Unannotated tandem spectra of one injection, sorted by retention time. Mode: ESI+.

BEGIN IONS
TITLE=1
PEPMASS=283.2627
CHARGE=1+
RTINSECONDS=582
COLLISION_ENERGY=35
265.208 999
247.197 559
241.004 55
191.213 60
177.183 79
169.069 60
165.118 66
163.133 128
151.127 71
149.182 185
135.123 259
123.106 113
121.114 113
111.077 52
109.147 159
107.096 58
97.076 62
95.106 240
END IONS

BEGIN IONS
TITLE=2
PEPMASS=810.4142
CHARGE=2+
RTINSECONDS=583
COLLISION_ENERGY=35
1222.603 52
1221.568 70
1165.543 87
1164.473 164
1066.461 46
1065.383 73
994.494 55
802.122 143
801.448 47
789.080 46
788.080 145
737.621 153
736.615 999
727.742 45
722.621 123
681.033 90
680.055 453
666.060 104
END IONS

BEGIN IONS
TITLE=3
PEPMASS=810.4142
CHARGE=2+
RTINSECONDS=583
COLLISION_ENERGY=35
1222.569 51
1221.525 77
1165.537 117
1164.467 180
1066.430 44
1065.445 76
994.438 38
801.921 324
794.197 50
793.197 46
788.074 151
737.540 216
736.576 999
723.484 37
722.628 106
680.967 57
680.128 448
666.129 123
END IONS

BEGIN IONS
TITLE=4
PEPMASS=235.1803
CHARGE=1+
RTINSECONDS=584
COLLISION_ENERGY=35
221.036 30
219.099 21
167.144 27
166.041 236
151.042 37
86.055 999
END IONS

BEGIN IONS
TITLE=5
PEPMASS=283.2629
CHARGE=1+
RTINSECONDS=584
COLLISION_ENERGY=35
266.912 67
265.171 999
247.228 551
241.159 41
191.208 59
177.212 69
169.104 56
165.111 49
151.151 79
137.090 55
135.139 262
123.127 83
121.109 141
111.081 42
109.066 191
97.108 65
95.131 264
93.109 51
END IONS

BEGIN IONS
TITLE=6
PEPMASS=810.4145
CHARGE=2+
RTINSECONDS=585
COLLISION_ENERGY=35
1222.514 83
1221.484 127
1165.481 166
1164.422 305
1066.446 82
1065.422 152
801.831 262
793.097 86
788.609 143
787.826 169
737.546 242
736.944 679
736.340 999
723.473 81
722.537 185
680.667 462
679.873 541
666.126 204
END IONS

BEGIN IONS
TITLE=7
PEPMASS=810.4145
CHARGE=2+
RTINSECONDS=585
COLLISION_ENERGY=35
1222.530 57
1221.478 53
1165.536 128
1164.470 182
1066.535 49
1065.484 73
802.104 244
801.483 71
793.567 61
788.933 55
788.005 159
737.586 244
736.572 999
722.658 112
681.060 106
680.063 474
666.583 61
665.812 76
END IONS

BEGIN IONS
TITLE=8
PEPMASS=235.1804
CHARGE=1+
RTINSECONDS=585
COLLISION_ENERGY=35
221.122 29
167.177 31
166.079 264
151.059 42
86.044 999
END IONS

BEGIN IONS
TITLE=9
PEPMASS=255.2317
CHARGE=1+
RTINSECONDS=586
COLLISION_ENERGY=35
237.146 999
225.276 45
213.008 40
209.034 35
177.201 72
163.151 113
140.994 79
137.149 124
135.107 255
127.051 48
123.157 205
121.057 182
110.989 61
109.148 144
107.147 38
97.052 105
95.078 166
81.003 178
END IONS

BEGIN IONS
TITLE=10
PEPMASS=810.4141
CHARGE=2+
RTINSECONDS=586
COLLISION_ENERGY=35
1222.543 48
1221.479 82
1166.552 39
1165.513 118
1164.412 167
1066.518 39
1065.504 88
994.391 44
801.756 138
793.183 53
788.587 102
787.791 83
737.581 143
736.581 999
722.643 118
680.528 270
679.776 261
666.068 114
END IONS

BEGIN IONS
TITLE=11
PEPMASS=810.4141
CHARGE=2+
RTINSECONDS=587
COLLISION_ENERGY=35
1222.515 48
1221.535 76
1166.456 54
1165.471 123
1164.470 196
1066.484 46
1065.429 91
801.995 294
801.365 47
788.172 180
737.527 219
736.563 999
723.045 73
722.417 78
681.022 150
680.011 497
666.519 67
665.782 66
END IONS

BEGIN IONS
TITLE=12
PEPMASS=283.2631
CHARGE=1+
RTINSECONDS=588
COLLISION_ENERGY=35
267.004 84
265.205 999
247.197 578
241.017 56
191.229 62
177.189 59
169.096 47
165.082 72
163.181 115
151.102 76
123.138 80
121.160 144
111.041 48
109.108 173
107.111 69
97.116 73
95.108 229
93.039 59
END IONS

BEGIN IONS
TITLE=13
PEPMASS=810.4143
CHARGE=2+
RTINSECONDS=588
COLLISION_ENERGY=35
1222.572 44
1221.538 87
1166.572 36
1165.535 90
1164.456 204
1066.548 39
1065.420 89
994.368 39
801.910 163
793.180 53
789.111 37
788.112 186
737.573 173
736.612 999
722.628 119
680.177 612
667.143 39
666.058 141
END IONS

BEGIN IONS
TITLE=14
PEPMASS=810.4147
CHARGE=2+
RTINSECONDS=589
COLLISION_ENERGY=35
1222.622 50
1221.520 77
1165.557 131
1164.422 190
1066.424 46
1065.489 88
994.459 45
801.935 288
793.156 52
788.130 150
737.541 197
736.576 999
727.715 43
722.649 116
681.072 104
680.062 465
667.076 39
666.071 116
END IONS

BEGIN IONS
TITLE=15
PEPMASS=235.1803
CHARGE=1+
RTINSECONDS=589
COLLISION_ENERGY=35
167.114 29
166.054 272
151.124 33
86.071 999
END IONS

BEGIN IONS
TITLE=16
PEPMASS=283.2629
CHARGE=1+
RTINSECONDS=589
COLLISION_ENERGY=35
267.001 52
265.203 999
247.196 591
240.989 32
169.009 52
165.129 69
163.164 100
155.108 50
151.074 74
149.163 197
135.027 275
123.118 97
121.127 127
111.128 48
107.038 63
97.055 63
95.102 226
93.073 56
END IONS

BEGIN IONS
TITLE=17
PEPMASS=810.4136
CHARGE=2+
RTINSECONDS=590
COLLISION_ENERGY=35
1222.540 50
1221.457 85
1165.559 130
1164.505 193
1065.451 95
994.446 47
801.867 185
793.237 74
788.542 87
787.825 106
737.541 210
736.577 999
727.702 47
722.682 136
681.147 104
680.107 520
666.612 79
665.836 78
END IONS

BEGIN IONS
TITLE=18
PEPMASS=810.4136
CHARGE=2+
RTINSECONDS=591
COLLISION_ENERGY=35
1222.525 59
1221.491 77
1166.594 42
1165.490 131
1164.423 194
1065.413 82
994.444 42
801.991 311
793.209 44
788.617 101
787.819 92
737.608 198
736.568 999
722.995 79
722.356 62
681.043 119
680.027 501
666.090 143
END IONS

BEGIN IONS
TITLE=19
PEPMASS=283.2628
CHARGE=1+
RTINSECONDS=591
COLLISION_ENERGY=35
267.047 63
265.177 999
247.262 561
241.082 38
191.194 63
168.997 49
165.138 88
163.172 97
151.118 63
149.153 194
137.163 57
135.070 286
123.123 80
121.124 124
111.085 39
109.073 185
97.098 74
95.032 236
END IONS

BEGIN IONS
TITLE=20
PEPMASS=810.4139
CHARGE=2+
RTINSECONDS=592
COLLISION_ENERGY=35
1222.495 86
1221.484 102
1165.543 170
1164.533 312
1066.419 75
1065.435 147
994.491 72
801.726 189
793.383 81
788.563 116
787.856 129
737.092 999
736.317 801
723.047 136
722.420 125
681.065 176
680.008 803
666.095 179
END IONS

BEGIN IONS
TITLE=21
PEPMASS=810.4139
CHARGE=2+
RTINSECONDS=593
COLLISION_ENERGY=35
1222.515 47
1221.452 62
1165.514 97
1164.453 164
1066.482 45
1065.445 73
802.159 227
801.503 54
793.508 53
788.140 152
737.546 223
736.560 999
728.046 36
722.650 131
681.011 91
680.089 434
666.635 73
665.840 60
END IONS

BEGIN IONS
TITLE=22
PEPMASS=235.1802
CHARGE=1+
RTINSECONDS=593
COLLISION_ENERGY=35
221.196 25
167.142 24
166.106 262
151.059 42
86.062 999
END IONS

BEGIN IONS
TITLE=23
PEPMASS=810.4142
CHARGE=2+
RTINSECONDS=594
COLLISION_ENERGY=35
1222.552 53
1221.476 64
1165.495 108
1164.465 185
1066.396 51
1065.446 76
801.818 117
793.556 47
788.110 165
737.579 175
736.569 999
728.024 53
723.106 71
722.380 59
680.558 299
679.770 249
666.567 80
665.845 72
END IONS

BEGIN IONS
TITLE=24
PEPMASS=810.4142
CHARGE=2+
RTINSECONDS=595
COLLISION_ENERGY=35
1222.464 55
1221.435 65
1165.545 105
1164.425 187
1065.421 72
802.544 69
801.805 250
794.074 41
793.211 45
788.570 98
787.871 90
738.137 70
737.463 134
736.605 999
722.676 116
680.525 234
679.883 261
666.177 113
END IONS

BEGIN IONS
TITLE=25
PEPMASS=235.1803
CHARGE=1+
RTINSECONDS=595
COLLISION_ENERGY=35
221.091 32
167.073 24
166.083 228
151.087 34
87.037 58
86.077 999
END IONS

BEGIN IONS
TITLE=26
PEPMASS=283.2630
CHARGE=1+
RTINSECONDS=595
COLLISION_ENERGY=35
267.135 64
265.170 999
247.219 551
241.021 44
191.179 59
177.097 72
169.129 63
165.140 67
163.204 116
151.145 79
137.167 50
135.121 256
123.071 86
121.146 138
111.135 42
107.074 53
97.126 72
93.064 39
END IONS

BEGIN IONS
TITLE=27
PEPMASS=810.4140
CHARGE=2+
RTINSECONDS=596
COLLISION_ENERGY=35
1222.536 58
1221.522 79
1165.499 123
1164.422 193
1066.440 44
1065.423 87
802.032 140
793.128 51
789.194 52
788.071 153
737.549 206
736.563 999
723.208 68
722.458 83
681.036 125
680.049 498
666.548 77
665.816 52
END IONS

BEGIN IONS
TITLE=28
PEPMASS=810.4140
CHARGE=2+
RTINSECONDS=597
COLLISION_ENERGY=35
1222.462 40
1221.539 74
1166.502 40
1165.490 114
1164.508 178
1066.482 51
1065.390 93
994.450 39
802.532 63
801.813 241
789.076 45
788.101 148
737.587 185
736.621 999
722.651 99
681.101 108
680.094 492
666.081 114
END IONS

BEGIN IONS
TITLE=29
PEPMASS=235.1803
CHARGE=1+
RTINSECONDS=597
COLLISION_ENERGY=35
221.097 23
166.163 229
151.122 35
86.062 999
END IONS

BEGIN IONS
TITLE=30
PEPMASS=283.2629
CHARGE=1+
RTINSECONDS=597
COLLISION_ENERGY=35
267.020 69
265.176 999
247.191 606
241.135 49
191.173 62
177.137 80
169.080 48
163.166 109
151.190 70
149.141 197
137.096 62
123.095 95
121.064 108
111.058 42
109.112 176
107.098 76
97.035 69
95.076 252
END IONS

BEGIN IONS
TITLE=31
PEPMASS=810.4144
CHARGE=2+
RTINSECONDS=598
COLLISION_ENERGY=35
1222.624 76
1221.465 144
1166.614 67
1165.576 176
1164.464 263
1066.495 70
1065.459 126
994.448 69
801.837 213
793.532 94
788.131 216
737.996 93
737.045 713
736.377 999
722.622 217
680.550 381
679.879 501
666.052 203
END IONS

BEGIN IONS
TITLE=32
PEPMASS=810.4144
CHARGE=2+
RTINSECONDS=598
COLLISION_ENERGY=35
1222.538 48
1221.463 65
1166.559 38
1165.551 112
1164.443 180
1065.469 79
802.085 241
801.378 64
793.736 60
789.086 44
788.083 154
737.658 180
736.602 999
723.625 37
722.667 104
680.518 268
679.801 254
666.034 100
END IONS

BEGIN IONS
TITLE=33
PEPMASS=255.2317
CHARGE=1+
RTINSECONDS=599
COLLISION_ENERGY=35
237.142 999
225.200 36
219.210 509
213.037 39
177.191 44
163.099 117
149.188 167
141.091 75
137.081 112
135.171 222
127.049 47
123.044 184
111.132 61
109.098 152
99.091 46
97.086 80
93.045 40
85.066 33
END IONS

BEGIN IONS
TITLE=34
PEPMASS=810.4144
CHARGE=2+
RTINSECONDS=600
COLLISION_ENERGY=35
1222.533 86
1221.517 112
1166.611 73
1165.519 181
1164.466 285
1066.458 86
1065.415 140
801.740 253
794.186 72
793.411 69
788.103 269
738.111 72
737.050 897
736.393 999
722.682 248
680.517 537
679.781 389
666.036 189
END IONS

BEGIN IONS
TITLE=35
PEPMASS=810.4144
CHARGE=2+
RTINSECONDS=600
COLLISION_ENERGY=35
1222.514 94
1221.505 126
1165.537 207
1164.506 320
1065.451 138
802.080 454
801.419 102
793.797 73
788.118 264
738.086 101
737.052 999
736.393 976
722.637 196
681.463 74
680.522 479
679.808 478
666.540 149
665.794 117
END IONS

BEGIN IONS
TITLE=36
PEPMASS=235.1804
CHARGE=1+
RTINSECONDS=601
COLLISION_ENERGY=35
221.101 32
219.056 20
167.133 26
166.061 251
151.027 42
87.089 58
86.069 999
END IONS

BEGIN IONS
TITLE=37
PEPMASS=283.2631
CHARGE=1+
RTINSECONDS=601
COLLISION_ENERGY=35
267.045 70
265.198 999
247.182 515
191.232 63
169.148 42
165.216 78
163.128 94
151.106 58
149.175 200
137.117 57
135.082 242
121.061 118
111.075 42
109.078 160
107.033 67
97.104 61
95.101 235
93.035 51
END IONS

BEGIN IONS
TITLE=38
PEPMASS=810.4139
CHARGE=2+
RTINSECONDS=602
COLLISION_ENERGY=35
1221.602 95
1166.474 61
1165.521 116
1164.463 217
1065.487 97
994.436 59
802.082 123
793.207 74
788.582 80
787.841 86
737.522 229
736.535 999
727.655 46
723.065 93
722.378 73
680.515 289
679.883 376
666.052 132
END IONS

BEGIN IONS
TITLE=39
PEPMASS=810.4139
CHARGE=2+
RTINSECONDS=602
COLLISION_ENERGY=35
1222.469 55
1221.448 76
1166.492 47
1165.475 130
1164.401 189
1066.427 45
1065.467 78
994.459 59
801.950 307
788.063 178
737.528 235
736.568 999
722.984 69
722.362 87
680.596 354
679.827 278
666.943 43
666.064 127
END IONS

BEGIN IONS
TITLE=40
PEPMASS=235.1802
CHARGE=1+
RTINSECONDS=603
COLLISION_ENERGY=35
221.017 25
167.155 27
166.091 249
151.016 33
87.089 54
86.050 999
END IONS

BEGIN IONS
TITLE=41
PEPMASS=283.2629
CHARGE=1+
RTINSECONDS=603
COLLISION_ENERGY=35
267.117 59
265.145 999
246.758 49
241.118 37
177.107 71
169.016 60
165.123 66
151.137 76
149.196 195
137.052 64
135.097 270
123.155 72
121.104 128
111.143 41
107.121 52
97.052 44
95.057 235
93.034 41
END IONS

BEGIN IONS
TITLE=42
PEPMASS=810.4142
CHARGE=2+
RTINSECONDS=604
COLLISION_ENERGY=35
1222.571 61
1221.484 80
1165.512 111
1164.477 172
1065.462 75
994.422 43
801.799 152
793.090 62
788.433 51
787.825 108
737.515 179
736.556 999
723.088 57
722.438 83
680.551 275
679.777 257
666.514 67
665.785 61
END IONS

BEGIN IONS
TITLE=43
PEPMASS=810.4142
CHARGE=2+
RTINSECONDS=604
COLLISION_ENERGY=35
1222.582 49
1221.419 84
1165.511 111
1164.430 179
1065.469 87
994.386 49
802.610 54
801.840 279
793.145 55
788.673 122
787.884 97
737.623 228
736.648 999
723.132 85
722.408 58
680.575 254
679.843 313
666.105 122
END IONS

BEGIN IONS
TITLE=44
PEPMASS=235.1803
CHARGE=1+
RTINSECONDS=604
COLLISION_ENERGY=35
221.042 33
219.210 20
194.900 28
167.136 23
166.057 239
151.056 35
87.045 57
86.049 999
END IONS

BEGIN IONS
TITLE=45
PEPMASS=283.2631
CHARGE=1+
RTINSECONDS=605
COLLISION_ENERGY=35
266.980 60
265.201 999
247.167 606
241.100 48
191.198 85
177.143 57
165.159 72
163.124 89
151.174 82
149.126 188
137.138 52
135.170 271
121.135 118
111.115 54
109.064 195
97.119 64
95.127 259
93.065 46
END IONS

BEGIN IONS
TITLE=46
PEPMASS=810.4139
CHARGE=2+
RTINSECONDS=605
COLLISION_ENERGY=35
1222.554 81
1221.563 148
1165.528 195
1164.497 321
1065.423 122
994.417 94
801.826 225
793.573 105
788.091 303
738.084 71
737.045 823
736.381 999
727.946 94
722.637 241
681.099 177
680.112 873
666.485 82
665.850 130
END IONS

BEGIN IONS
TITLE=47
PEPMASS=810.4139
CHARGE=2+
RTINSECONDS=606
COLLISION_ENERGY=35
1222.487 77
1221.455 127
1165.541 177
1164.492 338
1066.380 72
1065.421 118
802.476 141
801.766 440
793.151 73
789.129 93
788.054 253
737.157 999
736.333 944
722.694 207
680.972 104
680.108 756
666.503 148
665.840 103
END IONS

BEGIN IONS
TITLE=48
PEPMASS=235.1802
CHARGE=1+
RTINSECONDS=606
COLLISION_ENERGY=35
220.999 31
167.108 27
166.049 245
151.167 38
87.021 66
86.040 999
END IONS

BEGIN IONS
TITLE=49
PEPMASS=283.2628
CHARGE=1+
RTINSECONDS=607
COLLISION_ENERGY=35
266.979 62
265.167 999
241.174 27
225.068 31
177.195 75
169.127 39
165.138 79
155.195 30
151.058 78
149.120 165
137.169 65
135.097 256
121.023 125
111.122 43
109.138 167
107.132 43
96.989 76
93.099 55
END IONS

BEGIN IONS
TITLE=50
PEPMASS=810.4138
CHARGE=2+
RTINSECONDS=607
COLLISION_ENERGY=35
1222.632 44
1221.486 70
1165.486 129
1164.463 217
1066.452 37
1065.430 79
994.402 50
802.017 138
793.945 68
788.662 94
787.898 92
737.523 229
736.545 999
722.554 119
681.095 85
680.095 523
666.566 87
665.863 82
END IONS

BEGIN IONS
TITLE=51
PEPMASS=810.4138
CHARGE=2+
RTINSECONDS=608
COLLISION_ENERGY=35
1222.519 58
1221.517 72
1166.469 46
1165.438 103
1164.481 160
1066.616 44
1065.448 85
801.938 320
793.231 49
788.130 176
737.544 224
736.564 999
723.162 87
722.320 87
680.582 342
679.776 269
666.622 68
665.823 63
END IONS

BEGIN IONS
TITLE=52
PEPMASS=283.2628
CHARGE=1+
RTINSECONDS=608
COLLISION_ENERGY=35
266.982 71
265.170 999
247.219 578
240.988 38
191.144 66
177.173 53
169.019 44
165.102 61
155.016 40
151.128 71
149.164 169
135.142 255
123.163 78
121.080 98
109.140 187
97.089 62
95.054 238
93.120 43
END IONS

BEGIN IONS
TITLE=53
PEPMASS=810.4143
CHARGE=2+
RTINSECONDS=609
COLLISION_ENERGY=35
1222.513 43
1221.499 71
1165.513 124
1164.468 170
1066.549 41
1065.411 76
994.328 38
801.772 157
793.256 71
788.127 162
737.543 221
736.552 999
727.777 39
722.596 133
681.540 35
680.520 283
679.886 324
666.089 115
END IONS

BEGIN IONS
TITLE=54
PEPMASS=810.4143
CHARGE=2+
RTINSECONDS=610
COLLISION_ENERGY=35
1222.476 92
1221.482 117
1166.470 77
1165.523 172
1164.470 267
1066.472 80
1065.370 118
802.569 113
801.826 402
793.168 85
788.133 247
738.047 96
736.993 999
736.336 822
722.672 202
681.050 179
680.061 740
666.097 170
END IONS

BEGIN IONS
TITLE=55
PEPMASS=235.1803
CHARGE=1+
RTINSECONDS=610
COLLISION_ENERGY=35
221.127 27
219.175 21
194.970 23
167.104 24
166.063 275
151.022 35
87.091 54
86.059 999
END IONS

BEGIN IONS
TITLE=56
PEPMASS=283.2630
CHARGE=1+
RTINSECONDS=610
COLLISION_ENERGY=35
266.954 62
265.163 999
247.179 567
191.198 65
177.062 74
169.078 64
163.189 97
151.130 83
149.111 199
137.169 71
135.096 261
123.059 65
121.153 138
111.126 60
109.090 198
107.132 58
97.082 59
95.079 223
END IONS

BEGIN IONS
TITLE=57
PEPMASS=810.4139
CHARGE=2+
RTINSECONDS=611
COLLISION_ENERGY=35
1222.607 56
1221.546 80
1165.551 124
1164.485 200
1066.435 51
1065.448 91
994.404 53
801.826 175
793.141 64
788.609 72
787.831 90
737.522 218
736.574 999
723.152 96
722.384 69
680.551 350
679.769 257
666.058 138
END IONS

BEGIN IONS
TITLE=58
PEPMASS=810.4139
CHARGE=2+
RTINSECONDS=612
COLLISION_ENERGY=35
1222.512 77
1221.511 116
1166.505 65
1165.539 166
1164.550 273
1065.427 121
802.575 108
801.723 381
788.094 244
737.958 85
737.047 999
736.294 770
723.135 119
722.382 112
680.487 438
679.822 394
666.582 99
665.870 114
END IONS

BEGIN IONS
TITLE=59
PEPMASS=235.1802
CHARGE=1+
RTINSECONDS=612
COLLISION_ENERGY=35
221.133 30
194.807 24
167.173 22
166.052 254
151.051 36
87.064 59
86.055 999
END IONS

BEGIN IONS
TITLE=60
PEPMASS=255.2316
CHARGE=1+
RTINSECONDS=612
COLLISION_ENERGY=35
237.170 999
219.245 600
212.967 40
149.126 173
141.013 82
137.166 114
135.151 254
127.076 48
123.094 187
121.078 173
113.098 42
111.103 62
107.104 40
97.061 80
95.077 154
85.095 43
83.118 46
81.040 161
END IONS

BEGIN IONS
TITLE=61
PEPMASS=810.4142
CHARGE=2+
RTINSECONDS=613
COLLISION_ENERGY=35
1222.476 82
1221.394 116
1165.536 197
1164.424 301
1065.419 142
994.391 83
801.740 243
793.165 77
788.622 124
787.820 137
737.956 92
737.059 913
736.365 999
722.913 164
722.302 82
680.617 521
679.815 450
666.035 235
END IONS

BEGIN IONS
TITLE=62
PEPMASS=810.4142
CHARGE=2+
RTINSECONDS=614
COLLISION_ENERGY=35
1222.493 42
1221.513 75
1166.450 41
1165.444 110
1164.487 178
1066.436 49
1065.476 74
994.453 38
802.468 84
801.740 276
788.595 90
787.880 92
737.627 188
736.601 999
722.646 111
681.050 150
680.064 437
665.985 93
END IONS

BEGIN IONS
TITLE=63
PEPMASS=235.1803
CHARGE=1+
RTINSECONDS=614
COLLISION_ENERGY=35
221.101 32
219.111 24
167.182 21
166.098 224
151.040 42
87.093 59
86.050 999
END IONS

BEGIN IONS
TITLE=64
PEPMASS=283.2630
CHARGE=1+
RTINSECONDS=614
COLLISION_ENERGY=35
267.039 57
265.173 999
247.235 549
241.128 50
191.246 49
177.098 71
169.093 58
165.210 64
163.171 95
151.134 74
149.153 196
137.076 60
134.067 32
123.166 90
121.102 130
111.008 36
107.114 67
93.089 54
END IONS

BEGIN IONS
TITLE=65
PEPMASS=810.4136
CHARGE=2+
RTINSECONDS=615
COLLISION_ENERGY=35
1222.536 95
1221.502 140
1166.508 95
1165.464 218
1164.498 358
1065.481 142
994.439 80
801.761 230
794.035 91
793.041 124
788.546 192
787.810 169
737.078 957
736.369 999
722.636 275
681.063 188
680.041 877
666.083 215
END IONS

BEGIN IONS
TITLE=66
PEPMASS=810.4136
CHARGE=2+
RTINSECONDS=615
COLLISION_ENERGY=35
1222.541 52
1221.482 73
1165.474 92
1164.445 182
1066.448 47
1065.412 71
802.117 263
801.470 73
793.849 70
789.030 48
788.088 159
737.561 228
736.565 999
722.643 110
681.079 143
680.023 496
666.533 82
665.764 67
END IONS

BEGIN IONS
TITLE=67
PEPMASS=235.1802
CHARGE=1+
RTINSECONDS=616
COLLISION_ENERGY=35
221.062 35
167.155 27
166.059 246
151.081 33
87.087 58
86.067 999
END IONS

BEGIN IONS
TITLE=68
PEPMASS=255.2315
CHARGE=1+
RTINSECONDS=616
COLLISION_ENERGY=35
237.145 999
225.258 41
219.148 539
149.192 175
141.011 89
137.181 99
135.080 270
127.036 52
121.146 175
111.020 56
109.147 155
107.079 46
97.079 99
95.060 158
93.116 39
85.056 45
81.088 163
79.064 35
END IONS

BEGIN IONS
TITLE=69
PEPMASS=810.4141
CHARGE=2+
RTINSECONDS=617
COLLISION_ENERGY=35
1222.560 54
1221.513 70
1165.542 105
1164.496 174
1066.475 49
1065.485 75
994.462 48
802.154 105
801.440 41
793.527 56
788.116 151
737.567 172
736.590 999
723.257 95
722.381 61
680.990 115
680.078 428
666.027 114
END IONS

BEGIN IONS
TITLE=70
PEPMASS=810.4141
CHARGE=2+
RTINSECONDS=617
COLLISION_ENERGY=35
1222.453 87
1221.507 109
1166.430 76
1165.483 212
1164.500 276
1065.354 137
802.545 126
801.833 414
793.190 70
789.021 78
788.021 249
737.227 999
736.375 888
722.653 189
681.088 182
680.028 734
666.547 133
665.773 104
END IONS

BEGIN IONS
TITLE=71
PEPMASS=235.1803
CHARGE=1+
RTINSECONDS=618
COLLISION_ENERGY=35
221.091 32
167.161 32
166.122 283
151.082 37
87.040 50
86.073 999
END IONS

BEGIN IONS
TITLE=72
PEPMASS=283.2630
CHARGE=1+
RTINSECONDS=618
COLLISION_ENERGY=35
266.980 66
265.182 999
247.291 566
241.068 34
205.196 34
191.234 84
169.086 54
165.149 78
163.161 109
155.136 43
151.179 70
149.189 200
137.147 58
125.057 30
121.156 124
109.094 187
97.030 62
93.062 36
END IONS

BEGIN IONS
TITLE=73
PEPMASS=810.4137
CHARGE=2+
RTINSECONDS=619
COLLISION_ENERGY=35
1222.520 45
1221.487 80
1166.568 36
1165.535 122
1164.416 183
1066.502 37
1065.425 72
994.444 37
801.710 147
793.430 52
788.075 162
737.518 216
736.576 999
727.845 39
722.605 115
681.083 110
680.053 510
666.126 115
END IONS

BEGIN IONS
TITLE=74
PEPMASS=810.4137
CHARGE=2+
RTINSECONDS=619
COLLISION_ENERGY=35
1222.568 97
1221.578 120
1166.564 69
1165.524 176
1164.469 308
1066.515 75
1065.523 147
802.038 449
801.413 80
788.100 249
738.052 102
737.070 999
736.423 969
722.665 186
680.582 424
679.860 408
666.616 119
665.888 117
END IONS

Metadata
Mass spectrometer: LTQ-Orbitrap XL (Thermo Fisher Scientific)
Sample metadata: blank or medium control
Data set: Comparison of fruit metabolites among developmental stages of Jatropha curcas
